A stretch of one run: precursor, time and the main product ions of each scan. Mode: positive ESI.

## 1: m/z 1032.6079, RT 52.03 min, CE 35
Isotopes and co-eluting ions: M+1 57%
961.461 757
944.670 942
922.479 679
904.016 437
870.399 700
778.844 574
777.946 940
764.390 592
608.277 492
497.483 999

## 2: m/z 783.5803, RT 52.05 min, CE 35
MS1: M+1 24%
655.863 251
642.864 725
563.831 361
521.467 534
520.586 868
519.342 555
505.313 537
503.382 522
502.308 999
443.052 435

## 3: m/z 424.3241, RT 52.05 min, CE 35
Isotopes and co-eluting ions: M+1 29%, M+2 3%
406.343 999
378.418 273
340.338 98
326.246 86
312.290 140
298.308 59
268.247 86
254.251 62
240.231 111
184.100 83

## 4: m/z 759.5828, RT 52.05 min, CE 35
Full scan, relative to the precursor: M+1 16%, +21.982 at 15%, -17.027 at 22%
735.124 359
723.396 242
609.459 238
497.265 999
479.267 289
478.217 405
429.281 355
377.271 413
282.071 587
281.187 646

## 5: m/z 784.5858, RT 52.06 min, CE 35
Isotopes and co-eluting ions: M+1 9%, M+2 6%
766.820 688
751.791 463
744.143 543
643.365 948
522.523 420
520.357 999
506.213 932
505.248 943
504.260 465
503.504 389

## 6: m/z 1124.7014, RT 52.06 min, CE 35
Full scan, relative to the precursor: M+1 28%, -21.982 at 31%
1106.578 253
1105.584 98
1096.747 34
1095.825 21
1067.631 33
1066.620 999
1065.651 464
1038.602 35
995.579 77
994.565 39

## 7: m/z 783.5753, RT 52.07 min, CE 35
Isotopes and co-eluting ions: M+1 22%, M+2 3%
724.137 204
723.380 163
559.000 457
520.203 257
519.500 864
505.335 999
503.589 283
502.246 342
499.561 141
309.172 189

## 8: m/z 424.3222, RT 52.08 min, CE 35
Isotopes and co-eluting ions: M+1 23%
406.368 999
378.438 260
340.375 96
326.320 109
312.285 174
298.333 84
268.327 71
184.165 93
156.187 142
144.183 520

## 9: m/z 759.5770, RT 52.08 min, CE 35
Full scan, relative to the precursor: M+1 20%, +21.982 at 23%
741.420 391
504.328 201
503.227 455
502.310 587
497.299 454
478.487 165
455.449 222
429.941 186
282.128 608
280.989 999

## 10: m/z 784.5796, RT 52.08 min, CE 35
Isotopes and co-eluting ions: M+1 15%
753.713 292
741.701 259
643.315 999
605.881 342
520.418 697
507.383 313
506.136 381
505.492 532
504.343 814
503.373 748

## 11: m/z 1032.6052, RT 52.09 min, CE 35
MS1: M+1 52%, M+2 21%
891.859 317
807.737 424
734.741 999
714.505 267
648.602 382
632.283 356
537.901 378
498.493 350
496.553 292
347.961 605

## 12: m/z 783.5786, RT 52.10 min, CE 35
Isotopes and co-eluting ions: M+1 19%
721.768 181
624.591 109
599.590 124
554.773 287
520.544 407
519.533 505
505.289 254
503.283 236
502.285 999
304.750 135

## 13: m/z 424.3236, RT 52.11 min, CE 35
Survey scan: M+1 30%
406.335 999
378.329 298
340.367 134
326.365 108
312.322 182
298.317 104
240.115 88
184.194 104
156.019 143
144.073 545

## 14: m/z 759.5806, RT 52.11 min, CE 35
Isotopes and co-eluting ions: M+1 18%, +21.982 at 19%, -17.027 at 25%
553.288 271
503.300 394
502.573 435
496.393 752
478.430 321
428.998 290
342.074 330
341.351 402
282.043 387
281.210 999

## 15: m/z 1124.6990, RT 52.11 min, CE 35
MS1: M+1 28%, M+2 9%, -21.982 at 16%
1106.556 293
1096.496 52
1067.695 48
1066.624 999
1065.951 208
1038.542 44
995.568 79
899.638 22
864.561 21

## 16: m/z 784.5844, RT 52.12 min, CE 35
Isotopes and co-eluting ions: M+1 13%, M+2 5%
766.424 342
717.260 201
643.478 999
527.867 184
520.429 246
506.333 275
505.289 234
503.443 558
453.258 189
414.261 177

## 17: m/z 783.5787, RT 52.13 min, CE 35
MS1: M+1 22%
766.486 224
765.859 248
642.014 197
521.403 551
520.400 451
519.388 400
505.325 499
503.566 478
502.165 999
443.394 185

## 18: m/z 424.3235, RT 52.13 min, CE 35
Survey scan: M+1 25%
406.353 999
378.355 278
340.285 78
326.216 83
312.315 136
268.251 81
240.277 82
184.223 82
156.088 176
144.166 535

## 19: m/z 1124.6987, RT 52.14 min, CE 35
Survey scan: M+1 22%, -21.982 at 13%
1106.535 273
1096.612 42
1067.650 42
1066.614 999
1065.778 124
1038.668 34
995.596 71

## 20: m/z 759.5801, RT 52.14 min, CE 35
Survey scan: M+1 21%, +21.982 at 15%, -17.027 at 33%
503.987 451
503.213 686
502.337 262
497.321 294
496.372 568
479.221 334
429.089 599
282.164 997
281.143 999
249.125 259

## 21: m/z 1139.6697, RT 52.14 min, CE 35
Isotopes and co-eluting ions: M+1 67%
1121.611 413
1111.646 33
1082.534 36
1081.547 999
1053.675 29
1010.471 32

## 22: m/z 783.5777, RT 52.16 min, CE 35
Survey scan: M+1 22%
752.357 91
747.510 162
558.903 565
521.304 357
520.409 638
519.358 426
505.573 349
503.599 999
502.298 761
343.286 93

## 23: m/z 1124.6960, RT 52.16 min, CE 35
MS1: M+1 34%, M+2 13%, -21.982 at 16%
1106.579 230
1096.626 34
1067.671 48
1066.474 999
1038.577 33
995.519 69

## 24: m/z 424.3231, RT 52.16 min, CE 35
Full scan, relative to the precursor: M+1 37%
406.315 999
378.389 350
340.354 119
326.216 106
312.287 124
268.230 108
254.216 97
184.168 92
156.170 193
144.068 615

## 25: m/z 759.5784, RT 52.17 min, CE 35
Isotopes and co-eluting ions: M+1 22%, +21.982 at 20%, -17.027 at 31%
503.294 596
502.356 633
496.550 612
478.363 999
356.227 365
341.806 382
340.944 552
325.224 417
282.113 865
281.124 777

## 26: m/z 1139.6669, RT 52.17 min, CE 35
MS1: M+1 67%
1121.580 396
1111.589 23
1082.465 44
1081.522 999
1053.594 23
1010.441 48

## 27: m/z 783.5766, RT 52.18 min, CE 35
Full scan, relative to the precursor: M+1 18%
765.378 249
685.638 348
600.333 475
521.250 999
519.333 298
505.062 425
503.257 999
502.308 545
490.317 243
464.041 266

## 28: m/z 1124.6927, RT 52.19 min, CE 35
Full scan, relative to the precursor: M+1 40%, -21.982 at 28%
1106.589 308
1096.554 47
1067.572 63
1066.670 999
1066.052 249
1038.538 43
995.554 86
864.475 27

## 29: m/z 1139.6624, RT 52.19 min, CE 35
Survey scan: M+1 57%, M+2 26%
1121.565 378
1111.557 29
1082.462 56
1081.542 999
1053.600 28
1010.532 42

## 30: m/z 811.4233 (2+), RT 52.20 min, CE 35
1222.509 96
1165.518 187
1164.546 95
788.516 204
737.071 999
736.462 235
722.778 104
681.057 143
680.196 456
666.168 126

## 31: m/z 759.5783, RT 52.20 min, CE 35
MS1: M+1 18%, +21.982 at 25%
723.694 358
685.636 542
618.452 338
503.520 999
502.423 400
429.315 343
416.232 469
326.089 354
282.116 624
281.162 983

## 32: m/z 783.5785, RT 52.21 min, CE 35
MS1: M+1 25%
724.146 190
558.953 434
526.856 242
521.488 406
520.381 467
519.350 311
503.454 999
502.268 422
499.372 181
478.559 185

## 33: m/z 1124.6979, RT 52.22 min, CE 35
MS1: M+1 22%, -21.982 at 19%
1106.602 260
1105.688 71
1096.490 36
1067.551 48
1066.615 999
1065.761 405
1038.588 39
995.658 70
994.670 29
864.449 26

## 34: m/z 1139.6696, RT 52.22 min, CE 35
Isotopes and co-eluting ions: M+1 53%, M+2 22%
1121.542 388
1111.616 27
1082.544 42
1081.544 999
1053.527 26
1010.532 39

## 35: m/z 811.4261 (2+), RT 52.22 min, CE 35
1222.546 63
1165.492 167
1164.429 59
1066.437 63
788.488 195
736.921 999
722.979 142
680.995 118
680.275 398
666.136 84

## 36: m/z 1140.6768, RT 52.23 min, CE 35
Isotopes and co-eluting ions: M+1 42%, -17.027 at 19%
1122.542 414
1112.677 22
1083.561 34
1082.492 999
1011.514 36

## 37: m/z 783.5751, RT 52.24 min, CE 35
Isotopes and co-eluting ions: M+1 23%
753.590 220
750.972 140
702.058 387
685.244 365
521.555 143
520.494 544
503.379 999
502.211 311
454.344 102
352.765 126

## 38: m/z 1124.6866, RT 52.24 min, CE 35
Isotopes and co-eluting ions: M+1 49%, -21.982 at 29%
1106.622 226
1105.793 97
1096.599 37
1067.506 42
1066.582 999
1065.571 328
1038.573 36
995.618 77
994.555 31
864.509 23

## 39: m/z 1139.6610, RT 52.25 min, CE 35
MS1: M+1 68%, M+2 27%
1121.594 365
1111.608 23
1082.542 38
1081.513 999
1053.607 38
1010.483 39

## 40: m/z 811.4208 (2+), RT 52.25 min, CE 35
1222.546 66
1165.529 124
1164.554 77
794.085 77
788.516 154
736.900 999
722.891 148
680.909 90
680.200 375
666.215 87

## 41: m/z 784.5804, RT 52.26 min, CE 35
671.324 882
645.634 431
643.497 999
582.318 284
548.340 922
506.123 369
504.581 559
502.251 799
477.318 739
387.356 275

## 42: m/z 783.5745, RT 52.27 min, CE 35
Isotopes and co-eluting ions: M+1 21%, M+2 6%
763.773 239
599.287 232
521.223 714
520.479 757
519.503 209
505.044 362
503.276 999
502.323 737
499.170 375
404.061 186

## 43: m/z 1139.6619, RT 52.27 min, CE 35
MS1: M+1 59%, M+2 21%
1121.588 383
1111.551 29
1082.581 37
1081.573 999
1053.544 32
1010.560 41

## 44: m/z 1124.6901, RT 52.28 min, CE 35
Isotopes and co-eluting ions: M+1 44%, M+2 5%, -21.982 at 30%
1106.620 237
1105.740 47
1096.669 34
1067.593 41
1066.593 999
1065.595 188
1038.661 36
995.672 65

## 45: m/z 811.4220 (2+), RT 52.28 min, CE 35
1165.536 194
793.719 123
788.936 97
788.295 173
737.468 320
736.784 999
722.988 148
680.568 464
679.948 153
666.265 117

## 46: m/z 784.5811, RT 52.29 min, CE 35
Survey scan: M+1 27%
766.377 130
696.771 156
686.657 166
643.415 999
553.483 316
521.295 151
506.022 232
504.513 430
503.531 172
387.456 247

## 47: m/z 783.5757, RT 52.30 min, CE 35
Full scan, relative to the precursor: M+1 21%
755.134 170
706.100 169
558.679 399
554.031 352
543.677 355
521.335 264
520.296 999
503.458 603
502.333 942
444.187 182

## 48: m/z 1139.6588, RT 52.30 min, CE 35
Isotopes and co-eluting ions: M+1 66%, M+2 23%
1121.577 374
1111.604 32
1082.579 34
1081.520 999
1053.531 28
1010.452 46

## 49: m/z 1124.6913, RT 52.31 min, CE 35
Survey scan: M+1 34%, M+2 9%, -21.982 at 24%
1106.586 225
1105.624 144
1096.641 35
1067.581 28
1066.589 999
1065.644 636
1038.580 40
1037.629 25
995.621 68
994.576 48

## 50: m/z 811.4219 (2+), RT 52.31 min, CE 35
1222.546 66
1165.537 145
1164.484 65
1066.491 52
788.549 193
736.921 999
722.997 126
680.986 137
680.201 388
666.196 113

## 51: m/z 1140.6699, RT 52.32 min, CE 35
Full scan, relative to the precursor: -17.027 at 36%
1122.575 425
1121.578 247
1112.632 37
1111.491 21
1083.571 24
1082.560 999
1081.563 679
1054.534 33
1011.573 34
1010.534 28

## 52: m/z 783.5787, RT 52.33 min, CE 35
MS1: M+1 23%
696.405 94
600.281 346
521.454 328
520.183 416
505.407 223
503.376 502
502.379 999
472.129 102
397.890 111
257.995 125

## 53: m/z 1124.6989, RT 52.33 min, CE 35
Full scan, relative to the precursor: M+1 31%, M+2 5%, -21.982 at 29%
1106.586 318
1096.608 44
1067.652 42
1066.620 999
1065.956 226
1038.650 27
995.562 70
864.554 23

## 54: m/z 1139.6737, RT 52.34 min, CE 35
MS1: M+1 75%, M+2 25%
1121.569 374
1111.616 27
1082.539 53
1081.480 999
1053.534 26
1010.458 44

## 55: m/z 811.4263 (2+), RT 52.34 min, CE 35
1222.567 104
1165.514 231
793.988 131
788.463 283
737.503 332
736.784 999
722.941 178
680.468 620
679.842 112
666.382 152

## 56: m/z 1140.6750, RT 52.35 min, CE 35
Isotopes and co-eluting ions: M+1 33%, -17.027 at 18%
1122.598 424
1121.950 103
1112.736 29
1083.547 44
1082.609 999
1081.718 245
1054.685 23
1011.559 42

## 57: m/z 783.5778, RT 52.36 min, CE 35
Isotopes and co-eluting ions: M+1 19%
750.263 682
713.638 176
670.987 137
653.432 194
558.635 324
521.397 209
520.420 213
503.440 999
502.254 486
499.333 140

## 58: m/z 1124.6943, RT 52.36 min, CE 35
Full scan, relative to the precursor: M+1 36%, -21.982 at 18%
1106.587 254
1096.590 37
1067.625 40
1066.548 999
1038.607 38
995.688 70

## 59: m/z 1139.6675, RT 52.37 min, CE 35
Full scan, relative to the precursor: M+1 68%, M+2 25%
1121.579 388
1111.563 29
1082.532 37
1081.505 999
1053.494 29
1010.572 32

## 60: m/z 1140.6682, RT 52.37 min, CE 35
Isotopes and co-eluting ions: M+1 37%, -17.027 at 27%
1122.551 410
1121.550 230
1112.607 23
1083.572 20
1082.562 999
1081.570 671
1054.569 29
1011.637 33
1010.564 27

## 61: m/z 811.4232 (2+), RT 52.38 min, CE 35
1165.511 186
1164.471 88
793.578 88
788.496 253
737.041 999
736.417 219
722.810 116
680.944 137
680.212 440
666.310 96

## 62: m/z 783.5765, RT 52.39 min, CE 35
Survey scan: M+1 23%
765.450 190
750.647 315
724.623 405
554.896 308
521.317 552
520.335 952
505.495 261
503.432 999
502.394 847
369.214 173

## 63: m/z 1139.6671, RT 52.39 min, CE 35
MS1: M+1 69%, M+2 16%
1121.562 382
1111.633 32
1082.652 34
1081.536 999
1053.565 28
1010.436 44

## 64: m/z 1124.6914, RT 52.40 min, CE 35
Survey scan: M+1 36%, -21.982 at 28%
1106.638 275
1105.794 77
1096.631 47
1067.560 43
1066.625 999
1065.771 464
1038.609 37
995.522 79
994.487 31
864.455 20

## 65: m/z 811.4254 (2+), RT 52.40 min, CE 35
1165.517 157
793.597 105
789.061 86
788.356 141
736.869 999
728.196 72
722.783 105
680.983 99
680.265 365
666.203 78

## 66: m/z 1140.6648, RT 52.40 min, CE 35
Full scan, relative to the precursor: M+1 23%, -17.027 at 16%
1122.629 387
1121.687 257
1112.692 25
1083.479 24
1082.557 999
1081.561 582
1054.568 32
1011.530 42
1010.441 27

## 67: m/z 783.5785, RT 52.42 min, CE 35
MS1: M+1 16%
742.820 438
642.684 382
638.606 447
521.429 967
520.485 444
519.423 737
505.380 460
503.383 998
502.233 999
425.039 231

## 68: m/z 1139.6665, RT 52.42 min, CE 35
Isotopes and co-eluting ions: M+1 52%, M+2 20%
1121.594 396
1111.516 25
1082.470 51
1081.515 999
1053.544 28
1010.462 47

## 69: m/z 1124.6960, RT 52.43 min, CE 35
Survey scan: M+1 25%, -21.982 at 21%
1106.530 253
1096.580 40
1067.610 48
1066.587 999
1065.786 192
1038.638 38
995.570 74
994.785 26
864.542 23

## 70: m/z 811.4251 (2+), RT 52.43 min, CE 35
1165.508 166
1066.457 59
794.088 59
788.467 192
736.957 999
728.196 63
722.789 92
681.025 108
680.238 367
666.375 117

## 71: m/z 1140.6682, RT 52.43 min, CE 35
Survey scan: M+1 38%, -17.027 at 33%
1122.568 404
1121.579 139
1112.711 27
1083.585 27
1082.550 999
1081.563 443
1054.607 25
1011.691 31
1010.768 21

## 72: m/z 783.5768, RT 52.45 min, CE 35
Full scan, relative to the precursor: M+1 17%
642.771 886
600.342 630
559.835 422
558.760 487
554.588 573
519.236 543
505.353 552
503.671 423
502.852 437
501.923 999

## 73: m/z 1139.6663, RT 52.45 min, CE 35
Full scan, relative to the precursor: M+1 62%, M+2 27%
1121.566 402
1111.577 29
1082.556 41
1081.537 999
1053.614 30
1010.556 38

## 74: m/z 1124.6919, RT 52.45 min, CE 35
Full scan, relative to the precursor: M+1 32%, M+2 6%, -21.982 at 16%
1106.605 273
1105.775 56
1096.573 43
1067.675 36
1066.634 999
1065.808 360
1038.600 38
995.592 64
994.660 24
864.492 21

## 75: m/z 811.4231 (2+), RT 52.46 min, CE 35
1222.538 88
1165.583 167
1164.587 102
793.603 99
788.287 177
737.458 294
736.761 999
722.774 140
680.350 609
666.512 122

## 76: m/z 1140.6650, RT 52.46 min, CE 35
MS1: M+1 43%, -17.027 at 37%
1122.560 419
1121.591 121
1112.635 27
1082.563 999
1081.573 386
1054.628 21
1011.528 30

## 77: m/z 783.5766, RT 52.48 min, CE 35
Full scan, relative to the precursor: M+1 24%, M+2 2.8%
747.424 181
642.310 185
521.485 360
520.398 513
519.285 321
505.598 784
503.361 999
502.345 842
500.593 182
418.513 274

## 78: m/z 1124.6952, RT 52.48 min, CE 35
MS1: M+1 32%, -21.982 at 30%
1106.609 251
1105.742 75
1096.594 43
1067.486 35
1066.579 999
1065.584 285
1038.627 42
995.626 64
994.729 29

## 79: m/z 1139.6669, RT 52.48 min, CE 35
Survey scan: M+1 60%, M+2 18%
1121.524 398
1111.504 34
1082.532 35
1081.549 999
1053.517 28
1010.493 42

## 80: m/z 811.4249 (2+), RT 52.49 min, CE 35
1222.599 100
1165.555 163
1164.633 98
789.064 118
788.324 159
737.452 445
736.718 999
723.005 166
680.378 698
666.219 139

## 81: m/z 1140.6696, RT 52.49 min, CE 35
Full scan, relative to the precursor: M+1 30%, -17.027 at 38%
1122.606 452
1121.582 159
1112.732 28
1083.543 27
1082.556 999
1081.547 452
1054.621 28
1011.522 40
1010.711 22

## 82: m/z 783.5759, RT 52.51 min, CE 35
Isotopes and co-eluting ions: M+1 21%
763.800 155
746.921 181
552.016 235
521.427 171
520.151 191
505.654 229
505.008 175
503.446 999
502.225 363
443.159 151

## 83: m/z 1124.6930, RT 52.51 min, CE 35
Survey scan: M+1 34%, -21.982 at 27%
1106.636 224
1105.727 103
1096.587 37
1067.611 48
1066.617 999
1065.649 343
1038.636 37
995.616 72
994.660 36
864.502 23

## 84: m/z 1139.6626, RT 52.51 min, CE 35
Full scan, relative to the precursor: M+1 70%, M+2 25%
1121.572 362
1111.641 29
1082.615 37
1081.498 999
1053.544 35
1010.669 32

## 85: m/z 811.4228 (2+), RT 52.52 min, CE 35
1165.518 197
1164.516 89
793.601 98
788.965 98
788.253 130
737.457 321
736.769 999
722.818 113
680.335 578
666.360 190

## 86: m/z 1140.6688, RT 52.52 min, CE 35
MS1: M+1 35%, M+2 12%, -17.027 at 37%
1122.571 376
1121.747 104
1112.625 28
1083.549 22
1082.575 999
1081.566 223
1054.688 23
1011.558 37

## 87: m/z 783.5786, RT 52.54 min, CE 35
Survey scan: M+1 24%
581.320 338
547.389 317
521.751 392
514.378 234
505.204 604
503.247 999
502.374 461
479.388 421
453.246 211
320.107 207

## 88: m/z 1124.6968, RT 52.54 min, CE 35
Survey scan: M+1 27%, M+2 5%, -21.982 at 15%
1106.631 237
1105.832 69
1096.667 46
1067.665 40
1066.602 999
1065.592 246
1038.604 31
995.514 75
994.437 22
864.512 23

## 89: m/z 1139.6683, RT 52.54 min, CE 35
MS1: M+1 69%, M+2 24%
1121.588 398
1111.653 30
1082.614 33
1081.576 999
1053.569 28
1010.610 40

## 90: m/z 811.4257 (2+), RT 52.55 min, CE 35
1165.574 184
793.637 80
788.539 256
737.079 999
736.372 93
728.376 80
722.791 128
681.101 183
680.193 465
666.197 97

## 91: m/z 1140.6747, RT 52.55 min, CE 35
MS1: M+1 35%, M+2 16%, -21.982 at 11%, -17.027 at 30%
1122.572 440
1121.565 144
1112.682 28
1083.495 25
1082.556 999
1081.566 451
1054.589 23
1053.786 20
1011.638 43
1010.465 22

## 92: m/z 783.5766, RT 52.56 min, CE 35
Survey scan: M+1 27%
723.539 241
553.280 416
520.211 331
519.321 498
505.299 657
503.409 375
502.346 999
499.451 152
462.674 235
387.085 220

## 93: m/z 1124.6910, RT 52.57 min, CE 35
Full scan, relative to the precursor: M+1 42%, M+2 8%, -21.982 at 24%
1106.554 306
1096.801 25
1067.651 37
1066.581 999
1065.622 206
1038.607 34
995.563 72
994.420 23
864.593 26

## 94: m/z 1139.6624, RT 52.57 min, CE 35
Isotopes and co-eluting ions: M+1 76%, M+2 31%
1121.611 376
1111.522 26
1082.601 29
1081.535 999
1053.596 30
1010.418 40

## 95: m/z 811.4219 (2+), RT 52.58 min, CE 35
1222.559 68
1165.433 130
1164.406 57
1066.473 61
788.460 169
736.943 999
722.855 125
680.983 123
680.239 420
666.216 118

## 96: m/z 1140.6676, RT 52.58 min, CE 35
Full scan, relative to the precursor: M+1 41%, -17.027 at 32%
1122.606 352
1121.798 119
1083.724 22
1082.577 999
1081.581 241
1054.590 32
1011.587 35

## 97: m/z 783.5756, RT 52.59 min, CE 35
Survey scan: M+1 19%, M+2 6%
713.552 143
554.783 145
521.559 288
520.654 603
519.198 750
505.253 477
503.440 999
502.589 924
499.498 176
444.226 139

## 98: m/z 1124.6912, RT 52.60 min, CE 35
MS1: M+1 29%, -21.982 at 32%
1106.580 291
1096.525 40
1067.553 56
1066.628 999
1065.950 167
1038.626 35
995.534 77
864.601 25

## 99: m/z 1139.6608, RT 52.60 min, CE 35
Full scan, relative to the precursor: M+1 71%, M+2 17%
1121.544 365
1111.602 32
1082.632 33
1081.557 999
1053.699 24
1010.534 50

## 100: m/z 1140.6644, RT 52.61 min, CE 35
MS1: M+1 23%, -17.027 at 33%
1122.533 377
1112.653 23
1083.559 28
1082.448 999
1011.528 29

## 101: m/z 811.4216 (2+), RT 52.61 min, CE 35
1222.547 79
1165.488 177
1066.457 76
788.507 191
737.060 999
736.446 243
723.480 69
722.724 96
680.402 609
666.433 160

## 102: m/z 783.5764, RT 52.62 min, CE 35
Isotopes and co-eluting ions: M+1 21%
738.239 205
737.457 445
700.827 168
558.726 237
521.342 336
520.424 162
519.308 649
505.364 999
503.403 260
502.382 689

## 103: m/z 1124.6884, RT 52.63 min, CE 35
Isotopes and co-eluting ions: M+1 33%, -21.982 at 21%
1106.658 237
1105.745 91
1096.607 45
1067.625 33
1066.559 999
1065.590 410
1038.579 30
995.550 70
994.471 39
864.598 23

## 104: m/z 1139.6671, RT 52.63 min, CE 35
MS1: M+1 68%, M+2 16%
1121.561 386
1111.614 29
1082.534 36
1081.566 999
1053.493 31
1010.608 43

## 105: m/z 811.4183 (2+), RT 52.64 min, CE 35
1222.535 84
1165.514 160
1164.521 82
1066.457 67
794.061 60
788.572 200
736.956 999
723.036 130
680.377 496
666.413 107

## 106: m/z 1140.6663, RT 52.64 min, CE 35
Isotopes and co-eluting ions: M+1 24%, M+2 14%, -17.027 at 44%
1122.573 488
1121.578 95
1112.585 22
1083.642 30
1082.579 999
1081.662 348
1054.589 40
1011.559 46

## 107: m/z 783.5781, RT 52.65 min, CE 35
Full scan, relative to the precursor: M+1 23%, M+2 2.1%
621.501 129
560.154 324
521.409 457
520.363 524
519.367 770
508.491 162
505.280 559
503.368 379
502.259 999
443.118 226

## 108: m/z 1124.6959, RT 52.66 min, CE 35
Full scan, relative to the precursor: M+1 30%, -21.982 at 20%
1106.629 259
1105.750 49
1096.608 42
1067.519 40
1066.572 999
1065.692 292
1038.595 38
995.548 69
994.457 22
864.451 21

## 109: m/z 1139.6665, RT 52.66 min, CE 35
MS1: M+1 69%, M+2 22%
1121.542 380
1111.590 22
1082.447 47
1081.534 999
1053.659 31
1010.414 40

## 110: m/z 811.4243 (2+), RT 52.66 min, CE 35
1166.457 102
1165.475 163
793.591 111
788.507 219
737.475 375
736.741 999
722.808 130
680.512 487
679.908 180
666.211 127

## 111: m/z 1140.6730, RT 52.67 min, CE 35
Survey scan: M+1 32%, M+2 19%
1122.562 413
1121.581 126
1112.512 29
1083.558 39
1082.575 999
1081.572 360
1054.544 25
1011.509 37

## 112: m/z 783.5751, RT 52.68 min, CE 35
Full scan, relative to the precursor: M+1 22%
765.629 409
685.248 204
558.558 223
521.344 617
519.324 250
506.424 189
505.379 776
503.386 212
502.483 999
497.361 176

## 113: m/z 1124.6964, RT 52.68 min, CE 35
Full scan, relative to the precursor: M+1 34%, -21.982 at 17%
1106.630 277
1105.618 31
1096.572 48
1067.577 47
1066.605 999
1065.716 234
1038.736 36
995.551 77
994.672 25
864.589 23

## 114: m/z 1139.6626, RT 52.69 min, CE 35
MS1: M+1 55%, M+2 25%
1121.568 388
1111.698 27
1082.479 29
1081.545 999
1053.586 32
1010.519 45

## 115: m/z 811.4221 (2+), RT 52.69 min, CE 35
1165.564 147
1164.508 62
793.662 66
788.506 186
736.942 999
728.215 49
722.906 125
680.989 139
680.257 378
666.206 99

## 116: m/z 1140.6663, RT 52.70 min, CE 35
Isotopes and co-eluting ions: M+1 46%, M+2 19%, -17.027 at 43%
1122.565 403
1121.694 140
1112.579 30
1083.609 25
1082.596 999
1081.683 340
1054.561 34
1011.611 40
1010.438 22

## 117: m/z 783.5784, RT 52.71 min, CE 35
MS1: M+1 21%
765.398 148
670.891 197
662.027 195
521.369 524
520.547 283
519.631 630
505.369 679
503.418 320
502.444 999
429.144 134

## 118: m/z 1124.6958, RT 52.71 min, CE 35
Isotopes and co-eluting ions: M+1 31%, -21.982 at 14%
1106.620 254
1105.812 97
1096.574 38
1067.597 44
1066.639 999
1065.749 395
1038.559 39
995.551 79
994.517 30
864.530 21

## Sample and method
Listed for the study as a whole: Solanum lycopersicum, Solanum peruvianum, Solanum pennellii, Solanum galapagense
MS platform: LTQ-FT (Thermo Fisher Scientific)
Sample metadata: cultivar: LA1777; organism: Solanum habrochaites; tissue: fruit
Data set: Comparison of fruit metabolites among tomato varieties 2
